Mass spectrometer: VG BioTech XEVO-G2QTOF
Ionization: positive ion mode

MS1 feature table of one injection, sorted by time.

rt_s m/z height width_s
732 466.328 1.7e2 3
732 349.178 3.8e2 6
732 367.191 3.8e2 8
732 184.134 3.2e2 6
732 236.141 3.1e2 14
732 399.198 1.6e2 6
733 526.316 1.4e2 6
733 765.522 1.2e2 7
734 351.185 2.9e2 6
734 149.022 1.3e2 29
734 415.188 1.2e2 7
734 182.985 4.1e2 11
734 246.118 2.2e2 20
734 179.066 1.2e2 6
735 158.114 2.4e2 7
735 525.234 1.3e2 17
737 233.079 2.2e2 5
737 331.146 2.0e2 16
737 187.123 1.8e2 8
737 112.018 1.7e2 6
737 251.191 1.6e2 4
737 86.078 1.4e2 16
737 284.330 2.3e2 13
738 349.185 2.6e2 10
738 241.161 2.4e2 4
738 565.148 1.9e2 8
738 102.072 1.7e2 10
738 254.154 4.2e2 10
738 381.171 2.2e2 11
738 275.124 1.7e2 19
738 383.187 1.4e2 9
739 200.127 1.6e2 9
740 240.162 3.0e2 5
740 184.130 1.5e2 4
740 212.125 1.4e2 5
740 425.156 1.3e2 9
740 242.286 1.9e2 12
740 429.008 1.4e2 8
740 363.144 1.3e2 8
740 102.091 1.2e2 3
740 246.123 1.2e2 5
741 231.097 3.9e2 14
741 367.191 3.1e2 9
741 143.125 2.9e2 6
741 184.135 2.6e2 2
741 399.192 2.2e2 13
741 187.130 1.9e2 2
741 422.308 1.4e2 10
742 124.088 3.5e2 17
742 354.407 3.1e2 8
742 129.067 1.6e2 9
742 231.106 1.5e2 5
742 385.200 1.4e2 12
742 142.096 1.5e2 9
742 202.174 1.4e2 5
742 336.203 1.3e2 7
743 234.962 3.9e2 18
743 349.171 3.8e2 9
743 121.064 1.4e2 10
743 277.102 1.4e2 4
745 141.957 3.0e2 4
745 198.146 1.9e2 6
745 184.991 1.3e2 5
745 207.159 2.6e2 16
745 336.045 1.8e2 6
745 139.915 1.4e2 6
745 100.075 1.2e2 7
746 335.197 3.8e2 9
746 225.173 2.6e2 6
746 187.125 1.9e2 4
746 129.063 1.7e2 4
746 122.924 1.5e2 2
746 158.118 4.4e2 12
746 124.084 3.5e2 3
746 538.167 3.1e2 9
746 226.181 3.1e2 6
746 721.475 1.4e2 5
748 275.122 3.0e2 3
748 365.179 2.0e2 9
748 383.179 1.3e2 13
748 569.369 1.9e2 7
748 413.164 1.2e2 2
749 236.963 4.3e2 22
749 254.158 2.2e2 5
749 111.021 2.1e2 6
750 363.163 1.9e2 2
750 139.912 1.3e2 6
750 457.323 1.3e2 4
750 415.188 1.3e2 7
750 368.184 1.2e2 4
751 560.093 2.0e2 7
751 136.021 1.4e2 9
753 184.133 1.7e2 9
753 251.184 1.6e2 15
753 337.204 1.6e2 10
753 431.020 1.4e2 5
753 234.965 2.7e2 8
753 231.099 2.4e2 6
753 207.161 2.0e2 17
753 145.985 1.7e2 8
